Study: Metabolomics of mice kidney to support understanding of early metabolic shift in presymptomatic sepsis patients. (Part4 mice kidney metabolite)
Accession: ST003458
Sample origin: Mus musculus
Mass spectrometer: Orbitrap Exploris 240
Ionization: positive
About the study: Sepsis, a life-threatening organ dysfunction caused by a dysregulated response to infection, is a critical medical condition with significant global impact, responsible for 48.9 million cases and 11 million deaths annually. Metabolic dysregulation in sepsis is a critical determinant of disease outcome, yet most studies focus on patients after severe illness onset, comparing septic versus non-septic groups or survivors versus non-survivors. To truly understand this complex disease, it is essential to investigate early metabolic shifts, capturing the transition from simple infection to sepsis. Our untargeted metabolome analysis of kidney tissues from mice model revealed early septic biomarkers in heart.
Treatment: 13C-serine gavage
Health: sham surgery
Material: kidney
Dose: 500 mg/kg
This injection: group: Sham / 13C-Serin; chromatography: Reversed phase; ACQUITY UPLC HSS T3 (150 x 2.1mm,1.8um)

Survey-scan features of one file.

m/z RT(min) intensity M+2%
242.212 7.76 1.2e6 -
810.872 7.76 1.0e6 -
227.212 7.76 7.4e5 -
304.176 7.76 7.1e5 -
95.085 7.76 6.6e5 -
810.964 7.76 6.5e5 -
811.056 7.76 5.9e5 -
97.101 7.76 4.9e5 -
743.214 7.76 4.2e5 -
812.598 7.76 3.9e5 -
199.180 7.76 3.8e5 -
133.101 7.76 3.3e5 -
810.416 7.77 1.6e6 -
298.178 7.77 1.6e6 -
891.558 7.77 1.6e6 -
810.780 7.77 1.2e6 -
810.327 7.77 6.2e5 -
249.149 7.77 5.3e5 -
203.086 7.77 5.2e5 -
90.977 7.77 4.3e5 -
235.133 7.77 3.8e5 -
151.148 7.77 3.3e5 -
109.101 7.78 1.5e6 -
127.112 7.78 4.3e5 -
130.159 7.78 2.6e5 -
241.178 7.79 9.1e5 -
617.356 7.79 3.5e5 -
195.138 7.80 3.1e5 -
167.107 7.80 2.1e5 -
346.223 7.81 7.4e5 -
219.138 7.81 3.3e5 -
175.112 7.82 6.5e5 -
191.164 7.82 4.8e5 -
382.837 7.82 2.8e5 -
225.043 7.83 1.1e6 -
264.055 7.83 8.5e5 -
237.079 7.83 6.8e5 -
265.053 7.83 5.8e5 -
279.030 7.83 3.6e5 -
123.117 7.83 2.1e5 -
170.154 7.85 8.3e5 -
237.157 7.85 8.1e5 -
241.141 7.85 6.3e5 -
240.196 7.85 5.5e5 -
215.164 7.85 4.2e5 -
183.138 7.85 3.0e5 -
100.076 7.85 2.5e5 -
265.104 7.86 1.1e6 -
81.070 7.86 5.6e5 -
308.171 7.86 5.3e5 -
237.147 7.86 5.3e5 -
442.338 7.86 4.1e5 -
185.154 7.86 2.6e5 -
99.044 7.86 2.1e5 -
221.153 7.86 1.6e5 -
102.091 7.87 3.1e5 -
268.238 7.88 2.3e5 -
450.825 7.88 1.7e5 -
174.992 7.89 1.6e6 -
534.255 7.89 1.0e6 -
348.990 7.89 7.4e5 -
254.994 7.89 5.9e5 -
350.987 7.89 5.8e5 -
98.984 7.89 5.4e5 -
176.989 7.89 4.4e5 -
118.979 7.89 1.9e5 -
392.228 7.90 4.3e5 -
244.206 7.90 3.7e5 -
207.174 7.91 1.9e5 -
69.045 7.92 8.8e5 -
236.907 7.92 3.4e5 -
226.951 7.92 2.6e5 -
253.143 7.92 1.9e5 -
223.116 7.92 1.9e5 -
266.139 7.93 6.9e5 -
202.180 7.93 6.7e5 -
197.154 7.93 3.3e5 -
210.185 7.93 2.8e5 -
242.212 7.95 4.3e5 -
269.174 7.95 1.7e5 -
620.292 7.96 9.0e5 -
225.149 7.97 1.4e6 -
396.275 7.97 3.3e5 -
81.070 7.98 1.4e6 -
139.148 7.98 1.3e6 -
177.127 7.98 7.4e5 -
179.107 7.98 6.5e5 -
97.101 7.98 5.3e5 -
163.075 7.98 2.1e5 -
179.143 7.98 1.6e5 -
123.092 7.98 1.6e5 -
309.204 7.99 7.5e5 -
135.080 7.99 5.4e5 -
277.178 7.99 4.0e5 -
187.148 7.99 3.6e5 -
427.317 7.99 3.4e5 -
223.169 7.99 3.0e5 -
205.159 7.99 2.6e5 -
313.077 7.99 1.7e5 -
225.196 8.01 1.3e6 -
